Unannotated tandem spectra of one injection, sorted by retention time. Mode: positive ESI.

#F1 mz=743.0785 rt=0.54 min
mzs <- c(107.0485, 122.0606, 140.0661, 148.0369, 210.0526, 221.9343, 276.1438, 287.9727, 314.9365, 331.8372, 352.8687, 409.9938, 432.0231, 441.8557, 450.4492, 465.3688, 467.9841, 493.9944, 503.2649, 519.5869, 541.9612, 571.5709, 574.8932, 577.8435, 593.2762, 606.5251, 618.0521, 622.0213, 633.8142, 643.9449, 644.0129, 645.0083, 645.9978, 664.0512, 684.0549, 705.9713)
intensities <- c(3, 16, 7, 5, 4, 3, 4, 4, 3, 3, 5, 7, 5, 5, 5, 4, 4, 3, 3, 3, 3, 3, 3, 3, 3, 4, 4, 3, 4, 4, 100, 18, 3, 5, 3, 3)

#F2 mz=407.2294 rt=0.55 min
mzs <- c(98.0564, 116.0542, 116.0724, 126.0550, 127.0606, 129.1009, 141.1017, 169.0871, 190.9511, 192.0148, 195.1148, 200.0254, 213.1214, 214.1287, 219.9314, 224.9423, 265.0999, 269.1910, 276.0726, 309.0754, 309.2068, 310.1757, 312.1784, 327.1611, 336.1083, 339.2156, 339.7339, 342.8125, 370.8931, 376.9368, 379.2338, 382.2332, 385.2139, 385.8412, 388.1835, 407.2258)
intensities <- c(5, 4, 6, 17, 5, 5, 6, 5, 8, 5, 10, 5, 68, 9, 5, 6, 6, 4, 5, 5, 5, 39, 4, 6, 5, 4, 7, 7, 7, 4, 5, 5, 4, 6, 7, 100)

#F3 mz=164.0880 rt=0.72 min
mzs <- c(109.1031, 120.0785, 132.0659, 140.9959, 146.0677, 155.0063, 164.0889)
intensities <- c(7, 10, 8, 4, 6, 5, 100)

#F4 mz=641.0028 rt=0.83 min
mzs <- c(90.9770, 145.0904, 205.0414, 213.0181, 259.0411, 304.8869, 307.1447, 307.9350, 310.1120, 331.9627, 344.7085, 371.9681, 385.8762, 391.9736, 423.9504, 448.1157, 470.0345, 487.2159, 508.9980, 524.7856, 532.5582, 551.0724, 551.9918, 553.1442, 558.7764, 562.9459, 572.0222, 582.2179, 597.9570, 600.0201, 602.0318, 602.1083, 612.8390, 624.9125, 624.9441, 641.0100)
intensities <- c(46, 33, 32, 40, 32, 32, 33, 40, 46, 32, 53, 30, 32, 46, 35, 49, 32, 32, 44, 33, 67, 37, 30, 37, 39, 39, 46, 54, 35, 32, 32, 35, 68, 51, 46, 100)

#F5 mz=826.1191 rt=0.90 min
mzs <- c(146.0609, 159.0884, 187.9198, 188.0652, 189.0736, 205.0965, 252.9387, 276.0122, 287.9555, 290.9128, 290.9467, 330.9094, 379.9100, 411.0793, 452.0111, 467.7101, 474.0517, 479.9824, 487.9840, 492.8855, 494.9141, 500.3854, 540.0162, 559.0298, 566.7277, 566.8438, 622.0236, 622.7161, 623.0331, 637.9735, 644.0087, 672.7272, 726.0881, 743.1623, 747.0244, 787.3451)
intensities <- c(7, 7, 11, 7, 16, 18, 6, 11, 7, 7, 7, 7, 6, 7, 7, 10, 10, 9, 6, 7, 7, 7, 7, 8, 8, 7, 100, 9, 36, 8, 10, 8, 7, 9, 7, 7)

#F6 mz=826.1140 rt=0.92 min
mzs <- c(170.0572, 188.0683, 189.0632, 197.0146, 205.0984, 207.0613, 209.0786, 247.9325, 255.9564, 366.4542, 378.4644, 384.9009, 393.1575, 423.9462, 427.9095, 436.9182, 451.0212, 462.9564, 464.1619, 466.9894, 479.8141, 519.4442, 521.5027, 524.5134, 539.9999, 621.9367, 622.0305, 623.0191, 623.0615, 632.2380, 644.0010, 683.6787, 707.9591, 745.9087, 763.0110, 824.2032)
intensities <- c(10, 20, 6, 4, 23, 4, 4, 5, 5, 5, 4, 4, 7, 5, 5, 4, 4, 6, 4, 4, 4, 5, 5, 5, 5, 4, 100, 9, 5, 4, 6, 4, 6, 6, 6, 4)

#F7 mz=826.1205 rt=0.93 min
mzs <- c(146.0662, 147.0658, 188.0703, 189.0760, 203.0596, 205.0967, 206.1008, 226.9111, 246.9178, 247.9308, 267.9349, 289.0499, 353.9566, 393.9020, 393.9720, 413.9905, 431.9975, 455.9945, 475.9984, 477.9871, 496.0108, 518.4805, 540.0072, 542.4907, 586.0308, 592.0868, 596.9766, 621.8551, 622.0318, 622.8708, 623.0351, 624.0455, 644.0051, 687.0921, 705.9735, 781.1391)
intensities <- c(2, 3, 19, 4, 3, 41, 3, 2, 3, 3, 2, 3, 4, 3, 5, 3, 4, 4, 8, 4, 3, 3, 6, 3, 3, 3, 3, 3, 100, 3, 14, 3, 7, 3, 3, 3)

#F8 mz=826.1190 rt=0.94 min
mzs <- c(143.0706, 146.0613, 185.0467, 188.0669, 203.0479, 205.0970, 206.0988, 232.9268, 245.9283, 269.9367, 290.0023, 331.9510, 333.9514, 337.1119, 338.0092, 354.9477, 373.9422, 393.9673, 415.9720, 455.9976, 540.0063, 557.6799, 602.0267, 609.0624, 622.0312, 623.0319, 624.0217, 635.9305, 638.0979, 644.0191, 658.8964, 660.0219, 662.9261, 673.6949, 751.2515, 806.3546)
intensities <- c(3, 6, 3, 14, 7, 38, 7, 4, 4, 3, 4, 4, 4, 3, 4, 3, 3, 6, 3, 4, 5, 4, 3, 3, 100, 9, 3, 3, 3, 3, 3, 4, 4, 3, 4, 3)

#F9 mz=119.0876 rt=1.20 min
mzs <- c(74.9289, 95.0235, 115.0108, 119.0895)
intensities <- c(24, 20, 32, 100)

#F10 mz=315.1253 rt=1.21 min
mzs <- c(105.0264, 115.0398, 116.0691, 149.0168, 149.0566, 155.0033, 199.1424, 205.9508, 209.1526, 214.9249, 215.0117, 222.9822, 233.9738, 251.9305, 257.0342, 261.1490, 263.0821, 265.9050, 269.1842, 271.1081, 277.0037, 289.9617, 295.2095, 308.0972, 313.0939)
intensities <- c(7, 11, 15, 8, 100, 9, 10, 9, 6, 7, 7, 5, 5, 9, 5, 7, 6, 6, 6, 5, 7, 6, 8, 5, 7)

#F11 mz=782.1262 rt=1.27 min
mzs <- c(83.0205, 144.0819, 145.0838, 159.0622, 161.1069, 188.0084, 324.7095, 355.1208, 397.4733, 400.9630, 413.9447, 416.4630, 456.8752, 495.4808, 498.4575, 535.8701, 552.5797, 567.0067, 574.7212, 587.5313, 603.9288, 610.6028, 622.0347, 628.9439, 637.2776, 642.3471, 643.9923, 652.8039, 654.3899, 682.2413, 694.9800, 695.4235, 700.7861, 710.8031, 764.5598, 767.1049)
intensities <- c(11, 100, 10, 12, 67, 9, 8, 7, 7, 8, 7, 8, 8, 7, 7, 10, 7, 7, 11, 8, 17, 8, 35, 7, 9, 7, 7, 8, 8, 7, 11, 7, 9, 14, 8, 8)

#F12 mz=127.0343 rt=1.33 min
mzs <- c(84.9598, 85.9622, 102.9508, 102.9729, 109.0425, 109.0622, 120.9833, 125.0214, 127.0373)
intensities <- c(28, 7, 5, 15, 6, 6, 8, 4, 100)

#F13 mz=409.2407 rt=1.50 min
mzs <- c(98.0569, 116.0744, 126.0552, 162.0562, 167.1202, 188.0077, 197.1244, 204.9431, 213.1292, 214.1254, 215.1382, 224.9988, 228.9089, 230.0058, 230.0419, 243.1339, 257.0196, 262.7740, 267.1106, 303.1915, 310.1552, 312.1949, 312.9737, 338.1834, 339.2227, 341.2152, 359.0423, 359.2551, 373.9623, 382.8433, 383.9574, 385.1718, 387.0031, 387.1705, 407.2363, 409.2443)
intensities <- c(15, 8, 9, 9, 13, 8, 10, 10, 13, 10, 17, 7, 8, 13, 6, 7, 9, 8, 7, 8, 12, 28, 6, 9, 8, 7, 7, 8, 8, 8, 9, 7, 6, 8, 9, 100)

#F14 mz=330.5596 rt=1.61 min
mzs <- c(134.0573, 144.0456, 149.0571, 162.0173, 162.0533, 163.0619, 174.0235, 176.1897, 190.0485, 202.0135, 208.0580, 209.0450, 210.0409, 218.0585, 220.0232, 230.0263, 232.0068, 232.9539, 235.0857, 236.0352, 238.0362, 239.0388, 246.0035, 249.0152, 254.0301, 256.0475, 257.0288, 261.0027, 281.9854, 282.0272, 288.0036, 288.9356, 300.0360, 305.0430, 311.9990, 329.0119)
intensities <- c(5, 9, 23, 10, 41, 9, 12, 5, 17, 10, 26, 6, 6, 5, 6, 5, 6, 6, 5, 9, 19, 5, 7, 9, 19, 11, 6, 8, 5, 100, 5, 5, 10, 9, 5, 6)

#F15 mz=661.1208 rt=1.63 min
mzs <- c(154.0591, 174.0243, 202.0184, 208.0638, 209.0602, 210.0446, 211.0492, 222.8798, 238.0392, 246.0054, 264.0204, 268.0172, 273.0221, 282.0298, 300.0352, 301.0141, 312.8516, 338.1516, 375.0186, 430.0039, 431.0023, 444.9994, 445.4963, 448.6887, 453.0632, 454.0247, 454.0605, 454.5577, 470.9755, 471.0732, 472.0608, 480.0234, 493.0217, 510.0102, 527.5072, 533.3722)
intensities <- c(13, 13, 12, 7, 8, 13, 7, 7, 10, 8, 32, 10, 9, 53, 16, 8, 9, 7, 8, 10, 11, 8, 9, 8, 100, 7, 21, 8, 10, 27, 10, 9, 7, 9, 7, 10)

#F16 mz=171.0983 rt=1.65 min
mzs <- c(109.0600, 119.0650, 120.9791, 125.9873, 131.9718, 146.0646, 148.0163, 148.9524, 149.0123, 150.0126, 152.9535, 158.0046, 162.0213, 166.0043, 166.0252, 171.0968)
intensities <- c(10, 4, 4, 6, 7, 4, 6, 7, 6, 29, 8, 6, 7, 6, 7, 100)

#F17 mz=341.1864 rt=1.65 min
mzs <- c(134.0732, 141.0780, 146.0573, 163.0737, 172.0683, 173.0784, 182.9963, 185.0751, 202.0100, 205.0857, 223.9983, 224.0252, 236.0544, 238.0324, 238.1230, 240.9458, 244.8791, 248.1864, 272.1777, 273.9977, 275.1163, 279.1512, 282.0308, 283.1552, 286.0388, 295.1102, 295.1465, 304.9659, 316.9768, 317.9663, 323.1783, 331.2151, 337.2120, 339.1137, 339.2260, 341.1842)
intensities <- c(8, 9, 7, 8, 7, 5, 9, 8, 16, 7, 7, 8, 8, 6, 8, 11, 8, 7, 8, 9, 9, 5, 7, 8, 11, 9, 7, 5, 8, 9, 11, 6, 6, 8, 13, 100)

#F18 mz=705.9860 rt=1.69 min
mzs <- c(83.0589, 257.0365, 268.9493, 273.0237, 312.1675, 355.2191, 357.2355, 360.1102, 379.3004, 408.9605, 416.9783, 431.2967, 436.4227, 441.3906, 442.4626, 444.4600, 448.7958, 457.5410, 467.0421, 483.0276, 499.9231, 516.9057, 517.4822, 570.1429, 582.0272, 584.1482, 601.9967, 640.5310, 641.5745, 644.0130, 645.0170, 655.7390, 657.1162, 669.8632, 685.1382, 705.9806)
intensities <- c(5, 7, 4, 6, 5, 7, 4, 4, 5, 7, 4, 5, 3, 5, 5, 3, 6, 4, 6, 6, 4, 6, 8, 7, 4, 4, 7, 4, 4, 100, 13, 4, 6, 6, 3, 15)

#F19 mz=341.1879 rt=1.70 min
mzs <- c(108.0848, 112.0743, 128.8942, 131.0727, 149.0781, 152.1127, 158.0599, 160.0735, 163.0773, 166.0625, 172.0748, 173.0829, 184.0772, 185.0835, 196.0758, 197.0065, 199.0981, 200.0925, 207.8862, 209.0778, 210.0891, 212.1107, 228.1293, 245.0854, 280.1370, 280.1564, 284.0358, 286.9585, 294.8731, 295.1479, 317.8546, 318.9332, 323.1689, 329.1887, 332.2179, 341.1852)
intensities <- c(5, 3, 3, 4, 6, 4, 4, 8, 7, 3, 4, 10, 8, 4, 3, 4, 3, 3, 4, 4, 5, 3, 3, 4, 3, 4, 3, 3, 4, 3, 3, 4, 5, 3, 5, 100)

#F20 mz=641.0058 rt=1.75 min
mzs <- c(172.0825, 188.2019, 203.1141, 216.0927, 235.0926, 247.9795, 254.9269, 258.8528, 262.8452, 326.1291, 352.9407, 371.9607, 373.9617, 382.3342, 392.9511, 401.9622, 414.2247, 427.4782, 442.4369, 480.7963, 486.5122, 526.2560, 540.8973, 548.2648, 550.1361, 559.0306, 574.5073, 574.8549, 575.2192, 594.9523, 599.9635, 600.4709, 606.5735, 631.0189, 639.3399, 641.0053)
intensities <- c(25, 21, 45, 16, 37, 26, 18, 17, 16, 17, 17, 20, 19, 22, 24, 24, 23, 32, 22, 32, 24, 32, 22, 17, 20, 20, 17, 18, 18, 25, 23, 23, 18, 25, 32, 100)

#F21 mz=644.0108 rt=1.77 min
mzs <- c(147.0126, 165.9895, 224.9884, 272.1370, 289.9834, 302.9698, 309.6868, 365.9964, 383.0050, 393.9716, 405.9828, 420.9371, 426.4769, 442.9088, 450.5066, 456.0024, 459.4914, 462.9536, 490.9205, 496.5060, 532.2668, 545.0048, 545.6081, 558.0349, 562.1367, 570.0103, 576.9158, 583.0125, 586.1675, 597.9522, 602.0157, 603.0123, 640.3358, 640.8952, 641.0024, 644.0090)
intensities <- c(2, 2, 3, 2, 3, 2, 3, 3, 2, 2, 2, 2, 3, 2, 2, 2, 2, 3, 2, 2, 2, 3, 2, 3, 2, 2, 2, 3, 2, 2, 2, 2, 2, 3, 14, 100)

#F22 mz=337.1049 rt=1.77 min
mzs <- c(84.0790, 85.0321, 134.0276, 135.9975, 176.0939, 179.9633, 186.1140, 249.1046, 250.0767, 251.1144, 255.2066, 263.0288, 264.9017, 268.9506, 307.6887, 309.9029, 313.2003, 317.0486, 320.0326, 323.9571, 325.8690, 330.9435, 331.1360, 337.1035)
intensities <- c(5, 7, 5, 4, 5, 5, 3, 5, 3, 5, 3, 4, 5, 3, 5, 3, 4, 3, 3, 3, 4, 3, 4, 100)

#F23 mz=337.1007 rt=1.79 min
mzs <- c(118.0901, 120.0433, 120.0790, 134.9494, 149.0539, 154.9424, 161.0086, 177.0560, 182.9947, 193.9679, 196.0591, 200.0212, 211.1505, 233.0490, 234.0343, 242.0220, 253.0212, 254.8042, 255.0778, 258.8650, 261.9817, 267.9104, 272.1059, 291.8496, 313.1470, 322.8802, 335.1854, 337.1048)
intensities <- c(3, 2, 3, 3, 3, 6, 3, 3, 2, 2, 3, 4, 3, 2, 2, 4, 3, 2, 2, 3, 3, 3, 4, 2, 2, 3, 2, 100)

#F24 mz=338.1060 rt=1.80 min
mzs <- c(84.0349, 86.0579, 130.0844, 156.0764, 172.0849, 173.0798, 187.0715, 196.1150, 197.0382, 220.7658, 226.0511, 226.0985, 233.0200, 237.1010, 243.0218, 246.9572, 249.8910, 279.2518, 294.9802, 306.9228, 313.0474, 317.9908, 323.1414, 336.1486, 338.1081)
intensities <- c(7, 7, 8, 12, 8, 8, 5, 6, 8, 11, 9, 8, 9, 5, 7, 6, 6, 6, 13, 6, 6, 10, 8, 7, 100)

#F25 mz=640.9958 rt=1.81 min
mzs <- c(123.9951, 126.0504, 148.9863, 165.0006, 177.0562, 279.9035, 283.9505, 285.0751, 332.9357, 337.9034, 338.9803, 360.9917, 391.8120, 399.9193, 409.2439, 412.0715, 427.2870, 429.2133, 453.5036, 490.9420, 500.0045, 514.1160, 516.5889, 518.1066, 526.2561, 529.9130, 543.0067, 543.5634, 551.7359, 556.1971, 559.0165, 565.0859, 576.8640, 602.0247, 616.0246, 625.5904)
intensities <- c(22, 20, 21, 18, 19, 29, 26, 23, 18, 21, 19, 24, 25, 23, 29, 21, 20, 26, 25, 27, 22, 25, 25, 24, 28, 29, 27, 28, 22, 41, 25, 26, 19, 100, 19, 32)

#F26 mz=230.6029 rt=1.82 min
mzs <- c(96.0731, 96.1040, 110.1017, 120.0803, 125.0947, 134.0951, 147.0784, 152.1056, 166.0577, 169.0721, 174.0053, 174.0387, 175.1004, 186.0515, 189.0514, 190.0303, 192.0499, 194.9359, 197.0683, 199.0332, 204.0365, 205.0447, 208.1025, 209.1001, 213.0821, 215.0325, 218.0041, 220.0413, 222.0853, 223.0970, 228.0546)
intensities <- c(11, 6, 12, 7, 7, 6, 5, 5, 7, 8, 12, 7, 9, 9, 9, 7, 7, 6, 12, 6, 9, 8, 13, 10, 20, 11, 6, 7, 100, 14, 6)

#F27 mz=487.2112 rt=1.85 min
mzs <- c(90.0849, 150.0679, 154.0636, 158.0610, 163.1693, 164.9849, 167.1270, 178.0569, 211.0999, 214.1301, 219.0160, 226.9260, 238.0155, 257.0305, 264.0857, 275.0443, 292.9965, 300.7442, 311.1310, 311.1768, 312.1359, 312.1844, 312.8674, 325.0151, 369.9454, 371.0383, 379.0925, 383.1042, 398.1927, 405.1389, 413.9750, 418.0241, 436.1038, 471.8512, 478.9071, 484.2315)
intensities <- c(10, 9, 6, 6, 7, 10, 7, 9, 9, 6, 6, 7, 7, 9, 7, 9, 7, 8, 9, 100, 9, 11, 6, 7, 7, 6, 6, 6, 6, 7, 6, 6, 7, 6, 13, 8)

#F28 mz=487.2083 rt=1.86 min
mzs <- c(145.0688, 146.0599, 159.0643, 162.9758, 163.9458, 186.9937, 188.0094, 194.0716, 197.0768, 205.0204, 206.9229, 210.8967, 213.1223, 215.1365, 223.0735, 232.0215, 242.9871, 247.0557, 251.1183, 268.9831, 293.1601, 311.1231, 311.1787, 312.1747, 313.0755, 314.1541, 314.1934, 316.0498, 330.1262, 343.0745, 351.1977, 358.8858, 421.8180, 475.5627, 484.2366, 487.2107)
intensities <- c(8, 17, 7, 8, 8, 11, 13, 9, 7, 10, 7, 7, 16, 7, 6, 10, 8, 9, 8, 7, 6, 17, 100, 30, 5, 8, 7, 7, 6, 7, 6, 6, 8, 9, 6, 28)

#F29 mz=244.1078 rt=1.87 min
mzs <- c(108.0436, 109.1004, 131.0408, 143.8857, 146.0617, 147.0625, 156.0580, 156.0923, 165.0996, 175.0602, 175.0824, 203.0812, 207.1422, 222.9529, 228.2011, 244.1077)
intensities <- c(4, 2, 4, 2, 5, 2, 3, 100, 3, 8, 2, 5, 2, 3, 3, 4)

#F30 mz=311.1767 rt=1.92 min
mzs <- c(97.1053, 144.0654, 146.0573, 153.0595, 155.0589, 158.0571, 159.0702, 166.1272, 172.0361, 174.0583, 193.1592, 195.1705, 206.0919, 207.1295, 221.0329, 225.0596, 235.9754, 240.1410, 242.0445, 251.0330, 251.0638, 256.8963, 263.0812, 266.1068, 266.9818, 268.0369, 269.0772, 273.1440, 277.8700, 283.1800, 288.9361, 295.1525, 303.1903, 309.1246, 309.2010, 311.1737)
intensities <- c(8, 6, 12, 6, 6, 9, 5, 4, 7, 6, 5, 7, 5, 7, 8, 7, 6, 4, 5, 4, 5, 5, 6, 7, 8, 8, 4, 5, 7, 6, 7, 5, 7, 5, 8, 100)

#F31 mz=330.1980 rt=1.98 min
mzs <- c(86.0960, 87.0985, 98.0589, 110.0711, 126.0549, 149.0625, 155.1588, 156.0767, 157.0780, 167.1180, 169.1321, 183.1494, 184.1535, 195.1106, 209.1418, 211.1436, 212.1479, 215.1354, 225.1293, 255.1445, 265.1310, 266.1850, 274.1571, 294.1829, 295.1855, 312.1933, 313.1992, 330.1992)
intensities <- c(72, 6, 16, 18, 20, 5, 3, 100, 6, 9, 9, 82, 7, 14, 2, 53, 8, 4, 19, 10, 4, 2, 68, 20, 3, 21, 6, 64)

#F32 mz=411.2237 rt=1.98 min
mzs <- c(138.0441, 156.0779, 159.0914, 163.0382, 170.0805, 182.9963, 192.1094, 212.1384, 218.9999, 222.0609, 228.1286, 230.1388, 237.1182, 273.9681, 274.1557, 276.0383, 291.9395, 309.1842, 312.2003, 312.9684, 320.6992, 323.0750, 330.9154, 335.8755, 346.1241, 352.1938, 369.2003, 369.7005, 376.1308, 380.9421, 384.6549, 393.2157, 393.7200, 402.2173, 402.7219, 409.2417)
intensities <- c(14, 18, 10, 10, 8, 9, 8, 10, 10, 9, 10, 31, 7, 11, 7, 9, 8, 14, 11, 11, 9, 9, 7, 10, 11, 8, 16, 16, 7, 8, 7, 100, 10, 16, 9, 7)

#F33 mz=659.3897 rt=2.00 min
mzs <- c(86.0947, 156.0767, 167.1532, 168.0677, 183.1496, 207.1109, 211.1483, 229.1547, 242.1013, 255.1454, 267.1058, 280.1471, 294.1756, 332.2559, 346.6542, 349.1829, 352.1232, 352.1949, 366.8961, 368.1640, 431.4488, 434.1528, 449.2506, 450.2498, 457.4673, 467.8853, 481.1607, 522.3406, 546.2803, 546.3182, 547.2993, 556.8401, 577.3919, 598.4103, 615.1636, 659.3821)
intensities <- c(10, 17, 15, 7, 18, 8, 10, 8, 10, 8, 9, 11, 7, 8, 10, 12, 8, 16, 9, 7, 8, 7, 18, 8, 8, 11, 8, 7, 7, 16, 8, 8, 9, 8, 12, 100)

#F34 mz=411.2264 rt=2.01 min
mzs <- c(91.9797, 101.0572, 156.0782, 169.1127, 170.9856, 173.0238, 194.1193, 195.1095, 205.9043, 212.1291, 215.1409, 230.1400, 238.1129, 243.8037, 261.1654, 282.8738, 324.0352, 330.1972, 330.6864, 337.1685, 353.1468, 365.0880, 369.2029, 370.1816, 375.1849, 388.8881, 393.2145, 393.7177, 394.2201, 394.7219, 400.0131, 401.2823, 402.2477, 402.7087, 409.2478, 411.2321)
intensities <- c(5, 4, 31, 4, 4, 6, 4, 7, 4, 8, 8, 7, 5, 4, 4, 4, 5, 4, 4, 5, 4, 7, 13, 5, 4, 6, 100, 49, 13, 5, 5, 6, 7, 6, 6, 19)

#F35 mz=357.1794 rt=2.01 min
mzs <- c(98.0609, 116.0603, 117.9978, 125.1193, 130.0646, 163.0343, 164.0476, 164.1123, 168.0395, 176.0655, 184.0226, 185.0216, 186.0252, 186.0508, 186.9292, 202.0533, 203.0326, 204.0901, 214.9853, 227.0779, 237.1331, 240.0985, 242.1151, 248.0257, 261.0446, 266.0694, 276.8990, 291.9450, 302.9066, 304.9009, 311.1302, 311.9925, 319.1956, 338.9517, 349.7182, 357.1806)
intensities <- c(8, 9, 11, 10, 10, 8, 7, 8, 10, 7, 12, 7, 9, 10, 9, 9, 9, 11, 8, 8, 8, 9, 8, 9, 8, 10, 10, 7, 7, 7, 8, 8, 8, 10, 9, 100)

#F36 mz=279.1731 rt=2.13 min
mzs <- c(86.0946, 89.0379, 93.0671, 97.0995, 103.1184, 105.0325, 117.0330, 133.0281, 145.0280, 146.0353, 147.0437, 149.0591, 166.1112, 170.1038, 177.0157, 177.0553, 190.0587, 203.1818, 205.1059, 212.0506, 218.0608, 221.0890, 228.0410, 233.9507, 235.9545, 240.9062, 261.1532, 262.8956, 266.0355, 268.0334, 271.0425, 277.0381, 279.1702)
intensities <- c(5, 5, 4, 7, 5, 5, 5, 6, 28, 7, 7, 6, 5, 4, 5, 100, 6, 4, 4, 3, 7, 7, 5, 4, 4, 4, 5, 5, 3, 4, 4, 4, 47)

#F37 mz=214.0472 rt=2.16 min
mzs <- c(102.9687, 127.9368, 147.0386, 151.8869, 162.0051, 170.1004, 177.9434, 214.0490)
intensities <- c(6, 5, 5, 7, 11, 8, 4, 100)

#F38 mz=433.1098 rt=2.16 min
mzs <- c(85.0272, 99.0450, 107.0492, 118.0657, 122.0278, 128.9829, 129.0562, 132.0657, 149.0581, 156.0604, 163.9826, 179.0691, 181.0118, 183.0016, 191.0766, 199.0726, 207.0530, 212.1411, 216.2536, 217.0841, 226.0828, 235.0935, 241.2178, 248.0119, 249.0279, 253.1089, 254.1132, 268.0813, 309.0563, 310.0439, 316.1543, 327.0656, 381.9887, 384.2981, 409.2108, 433.1036)
intensities <- c(6, 4, 100, 5, 18, 4, 15, 5, 8, 5, 20, 4, 27, 6, 4, 8, 4, 4, 5, 9, 4, 4, 4, 4, 5, 16, 7, 11, 6, 7, 6, 11, 4, 4, 6, 32)

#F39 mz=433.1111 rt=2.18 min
mzs <- c(104.0404, 107.0479, 108.0515, 117.9790, 122.0311, 137.0364, 137.0587, 145.9659, 149.0580, 161.0281, 161.0602, 163.9832, 177.0544, 181.0060, 181.0856, 189.0929, 200.0463, 201.9805, 217.0844, 240.0383, 243.0190, 245.9441, 245.9914, 253.1073, 261.1495, 266.0395, 268.0850, 287.0499, 302.0246, 309.1143, 318.1092, 327.0655, 328.9557, 399.0922, 399.1462, 433.1116)
intensities <- c(4, 100, 5, 4, 10, 4, 4, 6, 11, 5, 11, 14, 4, 14, 4, 4, 5, 4, 5, 5, 4, 5, 4, 6, 4, 4, 7, 5, 4, 4, 4, 6, 4, 5, 5, 16)

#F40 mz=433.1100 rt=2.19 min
mzs <- c(97.0304, 107.0487, 122.0251, 157.0661, 161.0604, 161.0974, 163.9752, 178.0309, 179.0358, 181.0092, 184.0464, 189.0234, 191.1703, 213.9892, 216.0536, 216.0893, 217.0850, 219.0063, 227.9284, 238.9413, 242.0356, 250.0807, 253.0949, 256.0495, 262.9803, 279.0855, 298.1129, 300.9916, 339.0793, 342.2134, 384.2367, 390.8186, 397.2038, 411.4484, 431.2317, 433.1151)
intensities <- c(9, 100, 20, 7, 12, 9, 9, 10, 10, 28, 9, 9, 7, 9, 8, 7, 10, 10, 7, 8, 9, 9, 10, 7, 8, 7, 9, 8, 8, 8, 7, 8, 8, 9, 8, 26)

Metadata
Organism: Homo sapiens
Instrument: impact
Material: feces
Method: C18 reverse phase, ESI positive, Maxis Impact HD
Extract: ethanol-water (9:1)
Time: day 18
Clinical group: healthy
Title: Malawi Legume Study
Keywords: Stool, metabolomics
Repository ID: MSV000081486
